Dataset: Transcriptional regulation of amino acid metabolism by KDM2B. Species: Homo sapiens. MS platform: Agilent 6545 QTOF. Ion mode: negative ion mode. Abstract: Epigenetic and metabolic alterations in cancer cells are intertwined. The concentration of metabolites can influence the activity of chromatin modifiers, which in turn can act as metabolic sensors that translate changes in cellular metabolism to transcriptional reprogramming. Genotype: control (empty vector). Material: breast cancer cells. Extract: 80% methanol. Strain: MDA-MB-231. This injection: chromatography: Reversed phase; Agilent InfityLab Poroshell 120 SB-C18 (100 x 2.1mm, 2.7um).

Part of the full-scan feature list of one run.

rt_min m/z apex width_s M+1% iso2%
4.39 229.8818 3.7e4 35 - -
4.40 252.0542 5.5e4 5 - -
4.41 202.0716 9.5e4 3 - -
4.41 263.0343 9.4e4 30 - -
4.41 267.1119 5.4e4 4 - -
4.41 511.1167 4.9e4 4 24 -
4.42 432.1083 3.8e5 4 16 4
4.42 259.0485 3.8e4 6 - -
4.43 318.1093 5.0e4 4 17 -
4.44 116.0339 1.2e5 87 - -
4.44 219.0268 1.2e5 26 - -
4.44 306.0452 4.4e4 15 - -
4.45 140.9926 5.7e4 39 - -
4.45 235.0221 5.0e4 6 - -
4.47 190.9277 1.5e5 36 - -
4.47 261.0549 1.0e5 3 - -
4.48 491.1830 2.5e5 4 21 -
4.50 231.0869 5.9e4 7 - -
4.50 295.1062 4.1e4 3 - -
4.52 276.0618 3.4e5 5 13 -
4.52 478.2409 3.0e5 3 22 -
4.52 344.9656 1.2e5 5 - -
4.52 426.0224 4.7e4 129 - -
4.52 206.0452 3.9e4 4 - -
4.52 306.9916 3.8e4 4 - -
4.53 302.1055 3.0e5 5 17 15
4.53 88.0389 2.7e5 4 - -
4.53 264.1089 1.2e5 4 - -
4.53 280.0761 8.6e4 5 - -
4.53 406.9381 7.9e4 6 17 48
4.53 301.1087 7.9e4 5 - -
4.53 318.0288 7.8e4 5 - -
4.53 226.0884 7.6e4 5 - -
4.53 470.1991 6.7e4 4 - -
4.53 331.1174 6.1e4 6 - -
4.53 294.1196 5.6e4 4 - -
4.53 290.1052 5.4e4 5 - -
4.53 314.1352 5.2e4 4 - -
4.53 463.2111 5.0e4 2 - -
4.53 158.0135 4.7e4 31 - -
4.53 193.8146 4.6e4 33 - -
4.54 344.1467 1.7e5 4 15 -
4.54 342.9685 1.7e5 5 - -
4.54 243.1028 1.6e5 4 - -
4.54 444.2031 1.3e5 4 - -
4.54 471.1966 1.3e5 4 18 -
4.54 201.8015 7.7e4 60 - -
4.54 308.0989 7.6e4 5 - -
4.54 495.1725 5.2e4 4 - -
4.54 259.0005 4.5e4 6 - -
4.54 490.1263 4.1e4 3 - -
4.54 322.0951 4.1e4 4 - -
4.54 405.9436 3.9e4 4 - -
4.55 464.2250 2.1e5 3 22 -
4.55 382.9384 1.5e5 5 - -
4.55 348.0615 1.2e5 5 - -
4.55 278.0588 1.1e5 5 - -
4.55 288.1071 1.0e5 5 - -
4.55 404.9411 8.5e4 6 - -
4.55 103.0386 6.3e4 3 - -
4.55 320.1158 5.9e4 5 - -
4.55 521.1665 3.8e4 3 - -
4.56 133.0301 9.9e4 252 - -
4.56 289.0583 9.8e4 171 - -
4.57 176.0242 1.5e5 14 - -
4.57 147.0096 1.1e5 20 - -
4.57 372.1410 7.2e4 5 - -
4.57 652.2120 6.0e4 4 - -
4.57 227.1032 1.7e5 4 14 -
4.57 306.0764 9.6e4 4 - -
4.57 130.0860 7.0e4 4 - -
4.59 360.0871 1.7e5 4 19 -
4.60 186.0763 4.9e4 6 - -
4.63 306.0448 5.3e4 2 - -
4.63 279.0840 3.7e4 3 - -
4.64 380.1831 1.6e5 3 18 -
4.64 165.0206 1.4e5 116 - -
4.64 193.0157 6.8e4 147 - -
4.64 146.0255 6.6e4 25 - -
4.66 220.0976 4.5e4 3 - -
4.67 491.1829 3.8e5 4 21 3
4.68 161.0446 2.0e5 6 - -
4.68 185.0561 1.9e5 6 - -
4.68 176.0362 1.5e5 4 - -
4.68 197.0561 1.1e5 6 9 -
4.68 130.0497 4.7e4 66 - -
4.68 164.0241 4.2e4 90 - -
4.68 196.0345 3.8e4 162 - -
4.69 357.0895 1.3e5 4 12 42
4.69 229.1555 6.8e4 4 12 -
4.69 267.0211 5.6e4 5 7 33
4.71 303.0653 9.5e4 5 - -
4.71 164.0709 3.7e4 5 - -
4.72 233.0964 2.3e5 4 - -
4.72 259.0483 4.1e4 4 - -
4.72 481.1081 1.4e5 4 19 6
4.72 204.0171 1.0e5 15 - -
4.72 223.8484 6.1e4 24 - -
4.72 305.0492 5.1e4 15 - -
4.72 364.1521 4.0e4 4 24 -
